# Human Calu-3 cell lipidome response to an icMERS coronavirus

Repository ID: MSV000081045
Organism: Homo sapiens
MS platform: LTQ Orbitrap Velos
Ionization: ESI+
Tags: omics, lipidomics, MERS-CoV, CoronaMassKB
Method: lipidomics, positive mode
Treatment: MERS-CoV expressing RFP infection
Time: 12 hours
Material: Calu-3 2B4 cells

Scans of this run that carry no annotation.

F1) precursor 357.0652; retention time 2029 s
184.2054 2
266.9987 14
267.9988 16
268.9956 38
285.0095 16
286.0096 19
287.0066 49
338.3412 6
341.0353 3
357.0671 100

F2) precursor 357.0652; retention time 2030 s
267.0542 24
268.0223 17
269.0073 100
270.1838 6
271.1076 7
284.9878 4
287.0319 20
338.3888 30
339.3282 26
341.1681 6

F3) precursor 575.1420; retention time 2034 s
184.0597 15
501.3245 13
515.4659 20
516.9176 13
517.5828 25
526.0570 21
539.4094 15
556.5967 70
557.5102 100
558.5038 17

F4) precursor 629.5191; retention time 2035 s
363.2735 2
431.3360 18
452.9742 2
461.3339 2
475.3979 7
487.3991 3
517.3962 35
543.4608 7
614.4970 2
629.5197 100

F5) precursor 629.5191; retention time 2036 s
364.2696 4
431.3321 23
461.3063 6
475.4135 11
476.4147 6
487.4466 9
517.3875 100
518.4012 28
543.5032 15
544.5777 3

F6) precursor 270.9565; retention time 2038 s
159.0053 19
197.0579 13
211.1430 19
215.1308 9
225.1351 9
229.1742 15
235.2033 18
252.2491 18
253.2035 100
254.1874 18

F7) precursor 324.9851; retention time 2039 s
135.0887 6
149.0688 6
198.2133 5
240.2424 5
282.3383 7
289.2639 53
290.3427 7
306.3221 5
307.3049 100
308.3055 18

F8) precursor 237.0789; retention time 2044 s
116.9678 62
134.9785 8
152.9890 2
195.0359 96
207.0685 1
223.0637 2
237.0794 100

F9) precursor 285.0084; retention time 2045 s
249.2485 100
267.2588 80

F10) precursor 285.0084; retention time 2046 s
187.1188 5
200.1632 6
211.2032 6
228.1636 5
243.0237 7
247.2913 9
249.2573 43
250.2543 6
267.3226 100
268.8356 57

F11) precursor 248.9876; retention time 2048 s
135.0593 22
161.1440 23
164.1718 18
176.0462 44
189.1340 18
190.0296 15
192.1694 16
207.0385 52
208.0516 24
231.0781 100

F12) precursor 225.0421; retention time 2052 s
123.1270 10
165.0970 13
169.1315 10
179.1598 15
182.1550 13
183.0793 12
189.1025 24
207.1399 100
208.1849 10
208.9915 86

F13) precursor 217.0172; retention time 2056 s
95.0509 5
115.0691 5
155.0061 38
157.0545 100
158.1079 10
173.1077 44
175.1148 9
175.9393 16
189.1791 6
199.0877 67

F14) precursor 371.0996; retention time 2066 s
129.0443 7
147.0680 6
195.0687 7
241.0954 6
259.1861 18
328.9951 22
334.2983 8
352.3664 39
353.2845 27
355.0601 100

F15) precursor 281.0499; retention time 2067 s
123.1491 4
142.0393 4
165.0982 6
170.1818 4
198.2360 3
221.2080 3
245.2003 35
246.1967 19
263.2161 100
264.2173 54

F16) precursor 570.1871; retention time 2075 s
371.0477 19
373.0914 31
485.1815 6
513.3527 5
520.1434 9
521.1016 100
535.2204 8
551.4059 12
552.4847 23
553.4129 33

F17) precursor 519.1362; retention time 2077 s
126.0193 40
128.9532 84
232.8984 41
380.1678 41
432.3399 73
433.3445 44
460.4176 100
461.4275 43
471.0827 40
476.1942 42

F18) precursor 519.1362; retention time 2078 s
280.9860 76
299.0803 12
432.4550 15
459.3685 10
460.4497 18
461.4636 15
488.4646 8
500.5692 16
501.4568 51
503.1366 100

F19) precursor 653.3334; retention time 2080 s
281.1292 4
283.1091 7
297.1241 2
311.1397 9
337.1921 5
367.2019 9
447.1699 2
541.2099 11
597.2720 53
653.3351 100

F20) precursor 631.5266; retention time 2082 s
432.3394 3
433.3398 2
454.9731 2
476.4020 3
477.4064 2
518.3995 9
519.4019 10
544.4644 2
545.4650 2
631.5271 100

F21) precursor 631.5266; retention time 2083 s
431.4040 8
432.3782 24
433.3570 17
476.4492 14
488.4578 7
517.4525 18
518.4639 92
519.4468 100
544.5563 15
545.5250 17

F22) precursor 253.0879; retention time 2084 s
59.0389 22
177.0505 10
192.9547 38
195.0481 62
196.2292 29
207.1885 16
210.9853 79
217.1685 17
235.1003 100
236.2551 19

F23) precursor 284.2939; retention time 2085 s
137.0474 3
152.1653 3
200.1549 3
227.1687 2
228.2065 4
247.2751 7
248.2150 8
249.2207 43
266.2159 22
267.2391 100

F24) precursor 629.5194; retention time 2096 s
363.2742 2
431.3365 22
461.3342 3
475.3986 7
487.3986 3
517.3970 42
543.4614 9
557.4771 1
614.4990 2
629.5217 100

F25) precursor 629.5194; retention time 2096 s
364.3077 4
431.3947 23
461.3820 5
475.4789 5
487.4657 8
517.4130 100
518.0318 3
543.4838 15
599.5622 2
629.5203 4

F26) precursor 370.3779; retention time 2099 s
95.0851 5
109.1009 4
116.9678 12
195.0359 100
268.9496 6
310.9961 8
323.3303 3
329.0069 10
352.3565 25
353.0423 4

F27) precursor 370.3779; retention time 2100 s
111.1334 5
195.0381 16
294.9768 7
323.3761 10
329.1163 46
334.3717 16
335.3818 7
352.4026 100
353.3057 22
355.0890 72

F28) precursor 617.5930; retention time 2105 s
320.3250 100
334.3245 3
505.5354 7
506.5575 3
531.9183 3
558.6492 4
559.6395 4
599.6519 12
600.5650 8
601.5394 4

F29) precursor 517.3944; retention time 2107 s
362.2478 7
363.2607 8
364.2482 21
388.2523 4
390.3017 7
431.3178 100
444.4367 4
461.3144 22
487.3753 38
499.4128 6

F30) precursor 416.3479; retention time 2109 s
277.3180 2
304.2831 100
305.2569 11
325.3998 1
334.4058 3
398.3904 3
399.4536 5

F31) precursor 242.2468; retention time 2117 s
95.1072 11
139.0590 10
154.1324 24
164.0804 16
182.1770 37
183.0477 25
197.1017 9
206.1120 9
224.2537 100
225.1960 78

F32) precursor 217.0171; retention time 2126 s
111.0437 10
129.0331 12
133.0796 5
155.0578 36
157.0368 100
158.0428 10
173.0442 63
175.0665 13
175.8875 17
199.1570 70

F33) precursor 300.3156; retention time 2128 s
198.9814 13
237.2051 12
240.2203 19
246.1787 14
258.2550 24
259.0691 11
265.1861 12
282.1533 67
283.1582 100
284.0207 11

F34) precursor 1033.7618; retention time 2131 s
913.5489 60
946.7582 46
948.4640 100
949.4568 81
973.5868 41
976.6950 28
990.1307 49
998.0033 69
998.7655 33
1024.6438 25

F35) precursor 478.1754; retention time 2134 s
97.1014 4
109.1011 5
123.1166 4
126.0215 4
128.9535 8
133.0650 3
179.1064 15
282.3151 4
300.3257 100
420.3476 3

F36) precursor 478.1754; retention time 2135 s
300.2764 100
339.3095 5
371.1462 38
393.0634 5
418.4053 5
436.5006 4
443.3412 4
459.3956 22
460.4746 39
461.3911 16

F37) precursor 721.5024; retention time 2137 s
184.0180 61
353.1704 29
581.2072 23
606.6769 23
636.2485 24
637.0836 26
661.3312 43
663.5931 31
703.6713 100
705.6097 30

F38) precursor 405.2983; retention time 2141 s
99.0790 31
113.0965 38
127.0141 42
141.0710 39
148.9559 65
247.0796 74
261.0751 70
275.1744 76
289.1003 75
387.3296 100

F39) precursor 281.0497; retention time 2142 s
121.0928 4
165.1941 5
198.2433 3
207.2291 3
221.1829 8
223.2458 3
245.2420 33
246.2372 31
263.2585 100
264.2469 63

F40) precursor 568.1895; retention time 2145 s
371.2102 59
483.1856 14
494.5253 13
506.9970 11
507.6146 16
508.4423 18
519.1747 100
549.5515 28
550.5853 53
551.5165 20

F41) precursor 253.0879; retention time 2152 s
59.0698 32
123.1041 11
192.9475 47
194.9813 49
196.1390 20
207.2280 10
210.9807 63
217.0724 13
235.1614 100
236.1987 17

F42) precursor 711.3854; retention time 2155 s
423.4260 6
435.4497 9
613.4632 12
626.0994 10
627.1715 13
629.2432 10
651.6712 20
653.3386 100
655.3687 7
693.6312 37

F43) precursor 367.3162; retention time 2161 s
109.1455 10
111.0278 12
137.0241 11
149.1254 14
191.1494 18
307.2812 11
309.1784 20
311.3094 9
340.1126 9
349.3226 100

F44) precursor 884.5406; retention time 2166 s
797.5640 100
798.5323 40
821.2156 18
824.4871 21
825.6246 20
826.7972 22
840.7102 24
854.1064 22
862.7488 18
866.6625 30

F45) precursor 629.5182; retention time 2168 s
350.8697 2
368.8792 2
431.3358 18
452.9740 8
453.9751 2
475.3972 7
517.3962 31
543.4611 7
570.3611 3
629.5204 100

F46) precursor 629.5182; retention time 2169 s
431.2802 25
475.4729 8
487.4242 8
517.3910 100
518.4058 15
543.4226 20
544.6371 4
571.3513 4
611.5811 7
612.4666 5

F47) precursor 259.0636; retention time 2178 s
135.0525 13
137.0851 18
163.1323 10
175.1750 16
199.0822 23
201.0878 13
203.1893 16
217.0358 23
241.0413 100
242.0790 11

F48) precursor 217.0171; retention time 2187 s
110.9522 12
115.0578 8
129.0081 7
155.0813 53
157.0385 100
158.0614 7
173.1147 29
175.9847 24
189.0832 7
199.0469 83

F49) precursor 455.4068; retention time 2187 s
102.1083 16
128.9534 100
210.0670 16
238.9992 22
303.1707 18
332.9906 20
352.8698 29
370.8752 25
371.1595 18
437.3038 18

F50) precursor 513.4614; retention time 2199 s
92.1024 22
128.9526 44
174.8680 23
178.0166 26
252.1761 28
281.8946 27
402.2199 61
410.3646 24
454.9727 88
458.2815 100

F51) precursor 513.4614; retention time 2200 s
402.3025 21
429.1013 9
453.3145 6
455.2029 11
457.6679 12
458.2899 100
469.4057 6
495.1687 25
496.4038 20
504.3326 5

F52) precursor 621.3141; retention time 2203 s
215.1433 23
223.0520 32
271.2060 42
279.1144 42
335.1772 28
433.1542 29
453.1227 37
509.1852 83
510.1879 9
621.3102 100

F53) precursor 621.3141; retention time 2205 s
215.1233 4
241.1915 8
243.1647 2
271.2152 14
279.1104 6
335.1895 19
433.2106 11
453.1659 4
509.2356 43
565.2982 100

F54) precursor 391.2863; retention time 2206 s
71.0542 13
113.0414 22
148.9332 100
166.9767 23
261.0124 17
279.1109 87
333.1855 4
355.3521 5
373.3239 35
374.3511 5

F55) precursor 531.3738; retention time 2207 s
457.4683 23
459.4939 13
471.4768 18
485.4925 13
487.4159 30
488.4381 44
495.5723 25
512.7143 19
513.5421 100
514.4036 21

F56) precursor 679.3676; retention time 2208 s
184.1151 29
594.0854 20
598.2645 18
619.6151 32
620.8902 19
621.5983 39
623.3837 21
660.8157 41
661.5186 100
662.6426 62

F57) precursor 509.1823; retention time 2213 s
223.0612 16
241.1060 2
279.1696 10
297.1713 2
397.1510 6
453.1873 100

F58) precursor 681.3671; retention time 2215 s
184.0138 12
262.2842 17
500.6572 17
518.6972 8
621.4479 100
622.4229 38
623.6480 10
662.5901 7
663.5400 26
664.5604 7

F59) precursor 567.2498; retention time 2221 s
223.0520 19
224.0548 20
280.1174 21
377.0899 20
378.0941 26
454.1245 16
455.1277 29
510.1884 22
511.1908 63
567.2529 100

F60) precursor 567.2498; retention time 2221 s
271.1674 3
272.1554 5
273.1660 4
335.1830 4
336.1624 7
337.1703 7
455.1404 4
509.3169 4
510.2513 36
511.2184 100

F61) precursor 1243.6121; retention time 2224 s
453.2969 2
509.2757 3
510.2456 5
566.3774 3
567.4479 1
621.3447 52
622.3428 100
623.3279 57
623.9699 1

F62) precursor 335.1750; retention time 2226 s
204.9767 5
213.1334 5
215.0777 10
222.9927 25
243.1121 38
271.2115 30
277.1028 14
279.0650 100
281.0809 7
283.1991 4

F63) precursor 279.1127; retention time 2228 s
159.0371 3
187.0292 7
193.0941 4
197.1111 3
205.0093 14
215.1040 33
221.0494 3
223.0080 100
224.9546 3
261.1805 6

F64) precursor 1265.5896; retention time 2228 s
164.8590 5
210.2590 5
279.1054 5
343.0999 5
536.3896 5
607.0500 4
643.2911 60
644.2949 100
645.2981 53
765.3354 5

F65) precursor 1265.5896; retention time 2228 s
643.3987 57
644.3972 100
645.3708 59

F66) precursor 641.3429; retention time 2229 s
273.1873 2
435.3284 4
517.6042 3
523.4493 3
556.6726 3
581.5114 3
583.3501 6
585.2820 10
623.5289 27
624.4128 100

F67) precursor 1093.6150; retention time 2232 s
249.0006 7
305.1084 12
361.1967 40
417.2709 30
473.3215 100
474.0881 1
565.3679 1
621.3877 39

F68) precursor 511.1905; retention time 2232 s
223.0515 31
224.0549 26
225.0571 8
279.1140 9
280.1173 13
281.1199 5
453.1210 8
454.1251 47
455.1275 32
511.1899 100

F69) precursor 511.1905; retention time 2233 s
223.0370 13
224.0197 11
225.0201 2
279.1078 6
280.1182 8
281.1287 2
398.1109 5
453.2905 22
454.1900 100
455.1294 48

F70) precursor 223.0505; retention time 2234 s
140.9911 11
143.0821 11
156.9944 6
159.0550 42
165.0526 4
183.0560 12
195.1746 5
205.0199 100
207.0039 31
209.0414 6

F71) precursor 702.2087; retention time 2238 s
223.0627 27
266.9981 16
281.0508 38
285.0092 16
299.0614 16
341.0173 47
355.0689 100
359.0280 24
429.0874 12
644.2941 26

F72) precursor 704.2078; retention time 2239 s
184.0728 100
223.0622 18
341.0126 11
343.0128 11
355.0671 22
356.0680 9
357.0660 30
361.0251 6
491.0907 6
657.4528 6

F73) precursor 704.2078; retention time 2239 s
223.0001 14
371.0435 23
373.0763 31
429.0497 19
430.0798 15
431.0707 46
445.1163 32
446.1316 22
447.1751 71
669.1163 100

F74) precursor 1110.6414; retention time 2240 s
489.6552 52
490.4268 58
801.3199 52
834.1654 43
1047.5840 54
1053.4941 46
1067.0986 91
1075.5908 100
1092.8085 84
1093.8553 74

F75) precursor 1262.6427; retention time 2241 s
558.0952 5
951.2953 91
952.1929 100
953.0383 26
1177.6543 5
1204.0120 7
1219.1335 12
1225.4655 5
1240.3849 9
1242.3990 7

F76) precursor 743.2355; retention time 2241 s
184.0733 83
496.0826 11
537.0787 10
538.0853 16
627.1595 36
645.1757 9
683.2219 73
684.2343 60
685.2316 63
743.2415 100

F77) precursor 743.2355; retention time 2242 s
183.9952 16
537.1162 33
538.0728 35
643.4402 13
683.2498 100
684.3677 36
685.2621 57
687.2838 21
701.3489 20
725.6805 17

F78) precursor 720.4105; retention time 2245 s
183.9351 8
357.2876 4
364.1985 6
579.5673 4
605.6666 2
621.3207 100
622.3016 2
660.4048 2
702.3871 7
703.4815 2

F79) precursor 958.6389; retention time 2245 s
223.0513 17
271.2054 15
279.1141 25
335.1760 18
338.3412 14
433.1515 8
453.1196 26
509.1839 100
565.2480 16
621.3088 93

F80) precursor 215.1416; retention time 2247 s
57.0402 12
117.0834 2
121.0412 3
131.1250 2
145.1103 2
157.1072 2
159.0034 100
173.0881 7
187.0678 7
197.0393 10

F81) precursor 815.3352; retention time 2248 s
116.9677 17
184.0730 100
185.0766 12
195.0358 63
317.0876 4
341.6786 5
458.0449 4
505.2261 4
624.6736 4
717.4871 6

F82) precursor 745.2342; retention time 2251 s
184.0365 100
539.1877 16
540.2264 30
643.4083 13
660.3734 25
685.4132 86
686.4284 48
689.2941 28
726.7403 19
727.6890 29

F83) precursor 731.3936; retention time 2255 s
128.9538 12
184.0728 100
207.9564 8
285.1001 9
454.2422 9
541.1150 10
543.1238 13
603.5998 9
643.2885 59
646.2980 16

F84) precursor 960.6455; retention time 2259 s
340.3609 3
566.3659 2
621.3506 38
622.3456 100
623.3032 84
623.9478 4

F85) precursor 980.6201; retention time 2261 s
577.6257 64
641.1340 5
643.3707 100
698.3780 8
832.6234 5
895.4343 12
896.3387 11
920.6137 7
950.6282 5
962.0351 6

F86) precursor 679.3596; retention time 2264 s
184.1803 18
261.2719 12
403.7113 12
505.3007 14
541.9738 17
605.9421 11
619.4785 13
643.6537 18
661.5386 100
662.5742 26

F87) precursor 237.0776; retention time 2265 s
116.9678 12
134.9784 1
195.0359 18
207.0685 2
223.0636 2
237.0790 100

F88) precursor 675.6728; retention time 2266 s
128.9542 4
184.0729 100
185.0766 29
186.0774 10
211.8230 3
298.0604 3
338.3405 12
393.8326 3
439.0143 3
619.1977 4

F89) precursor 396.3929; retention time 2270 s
128.9532 6
143.0853 4
159.0802 11
175.0152 7
205.0409 7
211.0514 3
223.0513 100
241.0620 22
284.3306 5
378.3737 6

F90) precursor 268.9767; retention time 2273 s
123.0693 5
149.1013 4
184.1237 4
187.0466 10
209.2565 7
223.2607 5
233.1980 52
234.1822 12
251.1850 100
252.2266 26

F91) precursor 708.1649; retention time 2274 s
183.9944 100

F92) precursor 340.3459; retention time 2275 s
213.2382 4
255.3102 3
256.3111 3
270.2835 3
303.3073 4
304.3369 15
305.3223 51
322.3621 26
323.3383 100
324.9791 13

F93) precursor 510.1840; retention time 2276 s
163.0603 2
223.0512 3
237.0790 100
238.0793 36
239.0756 82
311.0967 2
312.0978 1
313.0957 3
357.0668 1
453.1216 2

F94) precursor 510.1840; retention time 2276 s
237.0470 14
238.0389 6
239.0476 14
313.0880 2
453.1651 1
454.1706 1
459.3096 1
461.1236 100

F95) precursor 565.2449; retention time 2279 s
215.1308 4
241.1456 2
271.1369 9
279.1149 5
335.0935 15
371.0772 2
453.0875 6
509.1716 100
547.4105 6
548.4086 2

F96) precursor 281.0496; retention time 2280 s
142.0491 5
156.1298 4
165.1954 4
179.2088 4
184.1898 5
221.2829 4
245.3015 33
246.2239 21
263.2194 100
264.2165 54

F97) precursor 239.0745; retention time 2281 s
132.9811 21
164.1868 9
182.1987 22
193.2332 9
195.1194 18
196.0400 32
197.0429 37
203.2563 12
220.1902 12
221.1650 100

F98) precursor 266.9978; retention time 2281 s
109.1007 1
121.1013 2
123.0799 2
169.0857 4
223.9781 16
224.9787 60
248.2454 4
249.1803 1
250.9688 1
267.0011 100

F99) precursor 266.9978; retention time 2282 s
123.1479 13
169.0871 26
179.0804 12
192.2180 9
207.1636 15
211.2171 11
225.1728 9
231.2549 22
248.2075 86
249.2111 100

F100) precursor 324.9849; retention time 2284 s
94.9835 6
205.1623 7
256.2879 6
264.1384 5
265.0152 23
279.2250 10
283.3038 7
289.2457 20
307.2703 100
308.2439 8
